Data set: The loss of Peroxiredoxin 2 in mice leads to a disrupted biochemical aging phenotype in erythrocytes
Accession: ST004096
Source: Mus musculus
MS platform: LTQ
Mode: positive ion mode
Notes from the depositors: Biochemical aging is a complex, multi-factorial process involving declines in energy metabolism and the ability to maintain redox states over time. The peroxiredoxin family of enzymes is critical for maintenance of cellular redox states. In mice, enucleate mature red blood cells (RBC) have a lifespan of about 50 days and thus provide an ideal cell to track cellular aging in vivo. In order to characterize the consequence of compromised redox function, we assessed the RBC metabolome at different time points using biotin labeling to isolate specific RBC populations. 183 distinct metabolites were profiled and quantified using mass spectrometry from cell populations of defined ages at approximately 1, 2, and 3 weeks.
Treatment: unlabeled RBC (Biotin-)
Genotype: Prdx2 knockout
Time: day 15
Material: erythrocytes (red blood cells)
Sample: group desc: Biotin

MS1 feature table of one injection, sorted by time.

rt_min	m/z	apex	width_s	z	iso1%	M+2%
5.88	278.3	2.9e4	10	-	-	-
5.88	239.2	2.8e4	8	-	-	-
5.88	515.5	2.7e4	4	-	-	-
5.88	336.5	2.7e4	7	-	-	-
5.88	182.1	2.5e4	13	-	-	-
5.88	537.9	2.5e4	6	-	-	-
5.88	926.4	2.4e4	4	1	71	-
5.88	301.2	2.2e4	4	-	-	-
5.88	212.2	2.0e4	9	-	-	-
5.88	403.4	2.0e4	5	-	-	-
5.88	612.3	2.0e4	3	-	-	-
5.88	272.2	1.9e4	4	-	-	-
5.88	929.5	1.9e4	3	-	-	-
5.88	580.2	1.9e4	5	-	-	-
5.88	471.3	1.8e4	3	-	-	-
5.88	283.3	1.7e4	6	-	-	-
5.88	335.1	1.7e4	2	-	-	-
5.88	191.1	1.7e4	3	-	-	-
5.88	288.2	1.5e4	5	-	-	-
5.88	886.4	1.5e4	5	-	-	-
5.88	459.3	1.5e4	9	-	-	-
5.88	262.2	1.4e4	5	-	-	-
5.88	521.3	1.3e4	5	-	-	-
5.88	291.3	1.3e4	7	-	-	-
5.88	302.3	1.3e4	7	-	-	-
5.88	236.1	1.3e4	9	-	-	-
5.88	115.2	1.2e4	6	-	-	-
5.88	540.3	1.1e4	4	-	-	-
5.88	263.2	1.1e4	4	-	-	-
5.88	294.2	1.1e4	8	-	-	-
5.89	433.3	9.0e4	2	1	27	-
5.89	827.6	8.6e4	2	-	-	-
5.89	449.1	7.5e4	3	-	-	-
5.89	428.1	7.0e4	1	1	46	-
5.89	819.5	6.8e4	2	1	60	-
5.89	831.5	6.2e4	4	-	-	-
5.89	823.8	5.8e4	2	-	-	-
5.89	447.4	5.6e4	2	-	-	-
5.89	503.4	5.2e4	2	-	-	-
5.89	840.7	5.1e4	2	-	-	-
5.89	510.3	4.9e4	3	-	-	-
5.89	822.7	4.3e4	2	-	-	-
5.89	818.5	4.2e4	3	-	-	-
5.89	383.4	4.0e4	6	-	-	-
5.89	822.1	3.8e4	4	-	-	-
5.89	421.4	3.5e4	2	-	-	-
5.89	849.5	3.3e4	4	1	73	-
5.89	436.1	3.3e4	3	1	46	-
5.89	538.4	3.1e4	5	-	-	-
5.89	104.2	3.0e4	5	-	-	-
5.89	398.1	2.8e4	9	-	-	-
5.89	322.3	2.5e4	6	-	-	-
5.89	298.2	2.4e4	4	-	-	-
5.89	734.8	2.1e4	3	-	-	-
5.89	313.1	2.1e4	10	-	-	-
5.89	444.2	2.1e4	5	-	-	-
5.89	852.7	2.0e4	2	-	-	-
5.89	365.3	2.0e4	9	-	-	-
5.89	859.7	1.9e4	7	-	-	-
5.89	319.2	1.8e4	3	-	-	-
5.89	912.4	1.8e4	4	-	-	-
5.89	472.3	1.8e4	4	-	-	-
5.89	316.3	1.7e4	2	-	-	-
5.89	443.4	1.7e4	7	-	-	-
5.89	496.3	1.7e4	3	-	-	-
5.89	464.1	1.6e4	4	-	-	-
5.89	723.1	1.5e4	3	-	-	-
5.89	719.0	1.4e4	3	-	-	-
5.89	725.7	1.4e4	2	-	-	-
5.89	729.6	1.4e4	4	-	-	-
5.89	569.3	1.3e4	7	-	-	-
5.89	577.6	1.3e4	6	-	-	-
5.89	855.7	1.3e4	3	-	-	-
5.89	710.6	1.3e4	2	-	-	-
5.89	317.3	1.2e4	2	-	-	-
5.89	865.3	1.2e4	3	-	-	-
5.89	566.0	1.2e4	3	-	-	-
5.89	132.2	1.1e4	6	-	-	-
5.90	405.6	8.2e4	3	-	-	-
5.90	422.1	5.7e4	2	1	41	26
5.90	409.2	5.5e4	3	-	-	-
5.90	624.2	4.1e4	5	-	-	-
5.90	492.2	3.8e4	2	1	45	22
5.90	744.4	3.0e4	5	1	67	-
5.90	519.6	2.2e4	3	1	52	-
5.90	179.5	1.9e4	2	-	-	-
5.90	162.0	1.8e4	5	-	-	-
5.90	876.6	1.6e4	11	-	-	-
5.90	143.2	1.5e4	8	-	-	-
5.90	537.1	1.4e4	4	-	-	-
5.90	666.4	1.2e4	2	-	-	-
5.90	562.4	1.1e4	3	-	-	-
5.91	404.5	4.0e4	2	-	-	-
5.91	794.1	3.4e4	2	-	-	-
5.91	384.3	3.3e4	5	-	-	-
5.91	504.5	2.8e4	3	-	-	-
5.91	928.9	2.5e4	2	-	-	-
5.91	367.3	2.5e4	5	-	-	-
5.91	310.3	2.2e4	6	-	-	-
5.91	513.4	2.2e4	3	-	-	-
